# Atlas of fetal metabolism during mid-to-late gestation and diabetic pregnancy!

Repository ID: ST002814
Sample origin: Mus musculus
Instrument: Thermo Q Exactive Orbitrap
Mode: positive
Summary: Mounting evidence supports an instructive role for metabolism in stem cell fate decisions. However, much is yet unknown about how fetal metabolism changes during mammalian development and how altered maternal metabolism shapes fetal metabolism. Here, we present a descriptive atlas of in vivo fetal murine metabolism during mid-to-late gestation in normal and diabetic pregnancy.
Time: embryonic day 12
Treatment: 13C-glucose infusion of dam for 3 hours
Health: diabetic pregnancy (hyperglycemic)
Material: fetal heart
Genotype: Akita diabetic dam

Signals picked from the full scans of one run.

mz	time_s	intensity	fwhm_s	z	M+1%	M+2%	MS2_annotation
116.085	353	1.6e6	19	1	7	-
116.066	353	1.4e6	29	1	5	-
116.059	353	7.8e5	12	-	-	-
116.063	353	4.9e5	19	1	5	-
116.037	353	4.6e5	12	-	-	-
116.077	353	2.8e5	25	-	-	-
160.097	353	2.5e5	29	-	-	-
116.071	356	1.6e8	26	1	6	1
234.077	356	1.4e6	84	1	8	-
138.052	356	5.8e5	22	1	7	-
117.068	356	5.4e5	13	-	-	-
119.081	356	3.1e5	25	-	-	-
182.081	359	3.3e6	26	1	9	-	Tyrosine, C9H11NO3 [M+H]+
70.066	359	9.9e5	13	1	7	-
116.104	359	9.2e5	13	-	-	-
116.075	359	8.2e5	29	-	-	-
116.053	359	5.1e5	29	1	7	-
116.065	359	4.9e5	29	1	14	-
250.050	359	4.7e5	35	1	8	10
116.089	359	2.7e5	19	-	-	-
136.075	359	2.7e5	22	-	-	-
116.057	363	1.4e6	26	1	7	-
122.081	363	7.7e5	10	-	-	-
116.038	363	6.6e5	26	1	6	-
161.136	363	6.2e5	10	-	-	-
117.068	363	5.8e5	29	-	-	-
116.087	363	5.0e5	29	-	-	-
116.079	363	3.9e5	26	-	-	-
146.081	366	5.3e5	23	1	4	-	C6H12NO3+
229.154	366	2.6e5	29	-	-	-
166.053	369	6.4e5	23	-	-	-	Methionine sulfoxide, C5H11NO3S [M+H]+
162.140	369	4.1e5	33	1	18	-
162.083	369	3.5e5	13	-	-	-
104.071	373	1.3e6	23	-	-	-
162.166	373	6.3e5	19	-	-	-
122.081	376	3.1e6	23	1	4	-
162.119	376	1.4e6	26	-	-	-
162.105	376	1.2e6	29	-	-	-
162.118	376	1.0e6	23	-	-	-
333.168	376	7.9e5	23	1	10	-
163.109	376	7.0e5	23	-	-	-
162.121	376	4.7e5	29	-	-	-
197.089	376	3.5e5	23	-	-	-
162.101	376	2.4e5	33	1	12	-
162.112	379	1.9e8	23	1	8	1	C7H16NO3+
160.133	379	4.0e7	23	1	9	3
175.107	379	2.9e6	23	1	8	-
146.117	379	1.9e6	23	1	8	-	C7H16NO2+
162.107	382	1.1e6	29	-	-	-
162.103	382	4.6e5	26	-	-	-
160.110	382	2.8e5	20	-	-	-
162.124	382	2.7e5	26	-	-	-
162.086	382	2.5e5	33	-	-	-
160.154	382	2.4e5	26	-	-	-
104.071	386	2.3e6	42	1	5	-
247.057	386	6.8e5	20	1	7	-
162.083	386	3.8e5	13	-	-	-
315.158	389	4.6e5	48	1	11	-
284.133	392	8.2e5	26	1	10	9
239.139	392	4.4e5	68	-	-	-	C12H19N2O3+
168.076	392	3.8e5	20	1	8	-
203.052	392	3.6e5	39	1	18	-
180.086	392	2.9e5	42	1	17	-
120.065	392	2.5e5	13	-	-	-
349.117	399	5.6e5	22	-	-	-
286.114	399	2.9e5	26	1	11	-
282.118	402	1.8e6	22	1	30	18
252.107	402	9.7e5	22	-	-	-
288.138	402	9.4e5	22	1	5	1
258.127	402	5.3e5	22	1	13	10
274.089	402	4.5e5	22	-	-	-
255.117	402	4.3e5	22	-	-	-
253.111	402	3.5e5	22	-	-	-
183.086	402	2.9e5	26	1	18	13
285.128	402	2.7e5	22	1	28	-
254.114	402	2.6e5	22	-	-	-
280.109	402	2.4e5	22	1	13	-
304.100	405	8.2e5	22	1	31	21
310.120	405	4.2e5	22	1	5	18
120.066	408	1.9e7	22	1	0	1	C4H10NO3+
205.068	408	1.5e6	22	1	16	9
102.055	408	1.1e6	22	1	5	-
121.069	408	8.2e5	22	1	12	-
331.153	408	5.1e5	22	1	11	6
211.088	408	4.4e5	19	-	-	-
191.102	408	3.3e5	22	1	10	-
212.095	411	2.7e7	57	1	7	5	C7H18NO4S+
233.063	411	1.4e6	16	1	13	5
263.073	411	4.5e5	16	-	-	-
228.107	411	4.5e5	26	1	16	-
74.061	411	3.7e5	22	-	-	-
229.118	411	3.0e5	55	-	-	-
290.134	411	2.7e5	23	1	14	-
276.191	411	2.4e5	19	1	13	-
245.080	418	5.9e5	16	-	-	-
128.017	418	3.8e5	13	-	-	-
90.055	424	3.3e6	10	-	-	-
309.128	424	5.3e5	31	-	-	-
626.079	424	4.2e5	19	1	13	22
315.148	424	2.8e5	28	-	-	-
92.062	424	2.5e5	13	-	-	-
132.066	427	4.8e6	16	1	5	-
143.048	427	3.7e6	16	1	2	5
108.012	427	1.7e6	22	-	-	-
376.050	427	1.1e6	15	1	6	13
167.048	427	7.5e5	22	-	-	-
258.059	427	6.1e5	18	-	-	-
258.080	427	4.5e5	12	-	-	-
126.038	427	3.9e5	18	-	-	-
501.065	427	3.8e5	19	1	14	20
258.109	430	1.8e8	18	1	9	1
126.022	430	4.2e7	25	1	2	4
147.076	430	1.3e7	9	-	-	-	Glutamine, C5H10N2O3 [M+H]+
251.036	430	8.3e6	18	1	4	9
130.050	430	1.6e6	9	-	-	-
284.106	430	4.3e5	18	-	-	-
124.999	430	3.7e5	18	-	-	-
127.021	430	3.3e5	25	-	-	-
104.107	430	2.6e5	22	-	-	-
215.069	433	3.4e6	18	1	14	9
258.098	433	1.3e6	22	-	-	-
218.079	433	8.6e5	18	-	-	-
258.065	433	8.2e5	25	1	8	-
465.098	433	5.0e5	18	1	14	-
148.004	433	4.2e5	41	-	-	-
126.017	433	3.0e5	28	-	-	-
258.087	433	2.5e5	25	-	-	-
93.065	436	4.0e6	22	-	-	-
132.094	436	1.7e6	12	1	6	-
91.059	436	1.5e6	25	-	-	-
110.027	436	1.4e6	9	-	-	-
92.062	436	9.9e5	21	-	-	-
389.178	436	6.0e5	18	1	15	-
258.220	436	5.0e5	28	-	-	-
258.151	436	3.5e5	31	-	-	-
106.086	436	3.2e5	25	-	-	-
126.006	436	3.1e5	25	-	-	-
132.035	439	1.4e6	15	-	-	-
132.081	439	1.1e6	22	-	-	-
132.087	439	6.1e5	19	-	-	-
147.028	439	3.3e5	16	-	-	-
132.089	439	3.0e5	22	-	-	-
132.054	439	2.5e5	40	-	-	-
132.085	439	2.5e5	25	-	-	-
132.077	443	2.3e8	22	1	0	-
147.076	443	7.7e7	16	1	13	10
133.080	443	1.1e7	19	1	10	-
133.074	443	2.6e6	22	1	5	-
263.145	443	6.5e5	19	-	-	-
235.041	443	4.6e5	22	-	-	-
343.163	443	4.6e5	25	1	11	-
114.066	443	3.4e5	25	-	-	-
132.117	446	1.6e6	25	-	-	-
132.092	446	1.5e6	19	1	6	-
132.068	446	1.5e6	19	-	-	-
147.123	446	5.9e5	22	-	-	-
147.081	446	3.0e5	25	-	-	-
158.154	446	2.7e5	31	-	-	-
130.050	449	1.0e7	28	1	12	18
110.027	449	4.0e6	19	1	3	5
348.069	449	2.4e6	25	1	12	3
664.115	449	2.1e6	22	1	27	7
93.065	449	1.8e6	12	-	-	-
132.060	449	1.8e6	25	1	4	8
150.086	449	1.7e6	25	1	19	7
147.057	449	8.5e5	28	-	-	-
332.561	449	7.3e5	25	2	30	-
132.091	449	6.9e5	25	1	14	-
230.095	449	6.6e5	22	1	12	-	Ergothioneine, C9H15N3O2S [M+H]+
148.073	449	6.4e5	25	1	19	9
132.097	449	5.7e5	22	-	-	-
293.145	449	5.5e5	19	1	25	20	C10H21N4O6+
147.082	449	4.8e5	25	-	-	-
147.051	449	2.5e5	12	-	-	-
148.060	449	2.4e5	9	-	-	-
147.100	449	2.4e5	16	-	-	-
133.061	452	2.9e6	28	1	5	-
147.095	452	7.1e5	22	1	11	-
147.070	452	5.3e5	25	-	-	-
358.163	452	5.1e5	25	-	-	-
147.059	452	2.9e5	22	-	-	-
147.064	452	2.6e5	25	-	-	-
147.097	455	4.6e5	28	1	17	-
149.023	455	2.8e5	25	-	-	-
473.119	455	2.7e5	21	1	17	-
169.058	455	2.6e5	19	-	-	-
190.118	455	2.5e5	21	-	-	-
156.077	458	7.1e6	37	1	6	-	C6H9N3O2 [M+H]+
133.074	458	4.5e5	12	-	-	-
110.071	458	3.2e5	34	-	-	-
308.090	464	4.0e6	21	1	11	4
446.186	464	3.8e6	18	1	18	4	C16H32NO13+
278.124	464	2.5e5	21	1	14	-
288.074	467	2.2e6	30	1	27	18
106.050	467	1.7e6	21	1	12	4
294.094	467	1.2e6	30	-	-	-
118.086	467	9.9e5	30	-	-	-
291.084	467	3.0e5	30	1	26	-
190.071	467	2.6e5	21	-	-	-
148.040	467	2.4e5	15	-	-	-
106.050	470	1.8e6	30	1	12	4
216.063	470	1.3e6	24	-	-	-
491.156	470	3.8e5	21	1	21	-
359.147	470	3.1e5	34	-	-	-
184.101	473	1.8e6	21	1	5	-
185.070	473	8.6e5	15	-	-	-
184.138	473	8.4e5	12	-	-	-
399.128	473	5.9e5	18	1	11	-
184.091	473	5.8e5	24	-	-	-
184.043	473	5.8e5	24	-	-	-
184.084	473	5.3e5	24	-	-	-
184.106	473	4.9e5	31	-	-	-
471.140	473	4.2e5	21	1	36	20
184.060	473	3.7e5	28	-	-	-
102.055	473	2.7e5	30	-	-	-
148.066	473	2.4e5	28	-	-	-
477.160	473	2.3e5	21	-	-	-
184.073	476	2.5e8	24	1	6	1	C5H15NO4P+
148.060	476	3.2e7	30	-	-	-	glutamic acid, C5H9NO4 [M+H]+
367.139	476	2.5e7	18	1	11	2	C10H29N2O8P2+
149.064	476	8.3e6	30	-	-	-
150.067	476	6.2e6	30	-	-	-
151.070	476	1.4e6	27	1	3	4
152.074	476	3.4e5	30	1	17	-
125.000	476	2.5e5	28	-	-	-
134.045	479	2.5e6	13	-	-	-
395.160	479	2.5e6	25	1	14	4
184.065	479	2.0e6	28	-	-	-
76.040	479	1.1e6	25	1	3	3
184.080	479	7.7e5	28	-	-	-
135.048	479	7.4e5	13	-	-	-
184.142	479	4.9e5	19	1	13	-
427.105	479	4.6e5	22	1	16	-
136.051	479	3.2e5	13	-	-	-
389.121	479	3.1e5	19	-	-	-
353.108	479	3.0e5	22	1	35	24
184.050	479	2.5e5	22	-	-	-
262.050	486	1.3e6	50	-	-	-
206.055	486	1.0e6	31	1	6	-
184.098	486	1.0e6	19	1	9	-
184.009	486	4.6e5	19	1	13	-
184.107	486	3.6e5	13	-	-	-
184.036	486	2.3e5	31	-	-	-
176.103	489	2.2e6	22	1	10	-
176.055	489	1.8e6	22	1	10	5
162.076	489	1.2e6	22	1	6	5
168.044	489	5.0e5	19	-	-	-
159.076	489	3.2e5	22	-	-	-
134.045	492	5.7e6	16	-	-	-
135.048	492	1.6e6	16	-	-	-
118.086	492	9.1e5	388	-	-	-
136.051	492	8.2e5	16	-	-	-
118.061	492	6.2e5	16	1	6	-
245.113	492	4.3e5	22	1	21	9
399.144	495	3.8e6	22	1	19	3	S-adenosyl-L-methionine, C15H22N6O5S [M+H]+
489.114	498	8.9e5	19	1	17	4	Citicoline, C14H26N4O11P2 [M+H]+
168.029	498	3.4e5	42	1	8	-
310.113	502	2.4e5	22	-	-	-
173.021	502	2.3e5	19	-	-	-
276.118	505	3.6e5	22	1	17	-
231.097	508	4.3e5	19	1	13	-
325.042	508	2.3e5	19	1	17	-
212.043	511	3.9e6	19	1	4	1
423.130	511	3.0e5	16	-	-	-
423.078	511	2.4e5	13	-	-	-
608.088	514	1.1e6	19	1	29	16
625.114	514	4.4e5	19	1	29	16
204.086	514	2.5e5	16	1	13	-
353.061	521	2.5e5	16	-	-	-
142.026	527	5.2e6	23	1	2	1
353.113	527	4.7e5	27	1	10	4
283.045	530	1.1e6	20	1	4	1	C4H17N2O8P2+
424.064	530	4.2e5	20	1	7	-
305.027	530	3.3e5	23	1	5	-
315.158	530	3.0e5	137	-	-	-
164.008	534	4.6e5	33	-	-	-
250.051	544	2.6e5	44	-	-	-
203.052	547	6.4e5	21	1	6	-
447.067	547	5.4e5	17	1	12	3
234.077	551	1.5e6	31	1	7	4
337.171	568	4.2e5	21	1	30	20
584.088	568	2.9e5	21	1	43	-	Uridine diphosphate glucose, C15H24N2O17P2 [M+NH4]+
309.165	568	2.9e5	21	1	32	20
278.063	585	5.5e5	21	1	25	19
283.018	585	3.4e5	21	1	27	19
261.037	585	3.1e5	21	1	25	19
175.144	588	4.1e5	21	1	9	-	C8H19N2O2+
305.097	599	3.0e5	21	1	12	-
104.107	609	1.3e6	10	-	-	-
613.158	612	4.8e6	17	1	27	10
635.140	612	8.4e5	20	1	26	11
307.083	612	4.3e5	17	2	27	-
203.150	619	1.7e6	23	1	8	-
104.107	629	1.8e7	27	1	0	-
105.111	629	1.0e6	27	1	2	-
234.077	656	7.6e5	491	1	7	-
189.160	663	7.7e5	21	1	9	-	C9H21N2O2+
133.097	673	2.8e6	25	1	0	1
116.071	673	6.7e5	28	1	6	1
115.087	673	2.3e5	25	1	7	-
369.249	691	5.7e5	27	1	20	2
357.249	698	1.1e6	27	1	17	2
179.128	698	3.4e5	24	2	17	-
189.134	698	2.8e5	27	1	8	-	Targinine, C7H16N4O2 [M+H]+
161.128	704	8.3e5	24	1	8	-	N-Methyllysine, C7H16N2O2 [M+H]+
164.128	704	7.8e5	31	1	8	-
147.113	745	1.6e7	13	1	7	-
358.200	748	1.7e6	20	1	14	4
169.094	748	1.2e6	26	-	-	-
130.086	748	9.5e5	23	1	8	-	C6H12NO2+
293.218	748	3.8e5	20	1	11	-
191.076	752	3.5e5	33	1	6	-
246.181	758	5.1e5	23	1	11	-	C11H24N3O3+
175.119	781	1.7e7	29	1	8	-	Arginine, C6H14N4O2 [M+H]+
197.101	781	3.7e5	23	1	8	-	Arginine, C6H14N4O2 [M+Na]+
176.116	781	2.4e5	29	1	6	-
189.134	814	1.8e6	28	1	7	-	Homoarginine, C7H16N4O2 [M+H]+
257.932	835	3.8e5	28	-	-	-
118.086	874	6.5e5	34	-	-	-
118.086	915	6.4e5	345	-	-	-	C5H12NO2+
158.165	1085	1.2e6	69	1	9	-	C8H20N3+
128.953	1105	1.0e7	24	1	1	1
168.946	1105	4.5e6	27	1	1	1
234.917	1105	1.9e6	21	1	2	1
296.917	1105	1.1e6	24	1	3	2
274.910	1105	9.1e5	24	1	2	1
318.899	1105	6.6e5	24	1	4	2
274.935	1105	5.9e5	21	1	4	2
106.972	1105	5.9e5	27	-	-	-
380.899	1105	4.7e5	24	1	4	2
358.917	1105	3.6e5	21	1	5	3
340.881	1105	3.2e5	38	1	4	-
526.882	1105	3.1e5	31	1	8	4
212.935	1105	3.0e5	21	-	-	-
252.928	1105	2.4e5	21	-	-	-
402.881	1105	2.3e5	38	1	5	-
184.920	1123	6.0e5	24	-	-	-
250.891	1123	2.3e5	21	-	-	-
144.927	1126	2.3e6	31	1	1	7
94.930	1129	5.9e5	10	-	-	-
78.956	1136	6.9e5	31	-	-	-
200.893	1136	5.5e5	27	-	-	-
160.901	1139	3.4e6	24	1	1	15
176.875	1139	2.2e6	24	1	1	21
94.930	1139	1.5e6	24	-	-	-
216.867	1139	4.0e5	24	-	-	-
96.928	1139	2.4e5	27	-	-	-
250.050	1143	1.5e6	72	1	7	8	C7H17KNO4S+
138.919	1143	3.7e5	24	-	-	-
118.086	1257	5.1e5	45	-	-	-
118.086	1301	5.1e5	91	-	-	-
212.095	1369	1.3e7	215	1	7	5	C7H18NO4S+
276.195	1372	5.3e5	20	1	17	-	C17H26NO2+
279.159	1372	2.9e5	24	1	17	-
228.196	1375	9.1e5	24	1	14	-	C13H26NO2+
313.143	1375	5.6e5	20	1	20	2
400.243	1375	2.5e5	27	1	20	-
338.341	1379	7.1e5	20	1	22	3	FA 22:1 amide, C22H43NO [M+H]+
202.180	1389	5.7e5	41	1	12	-
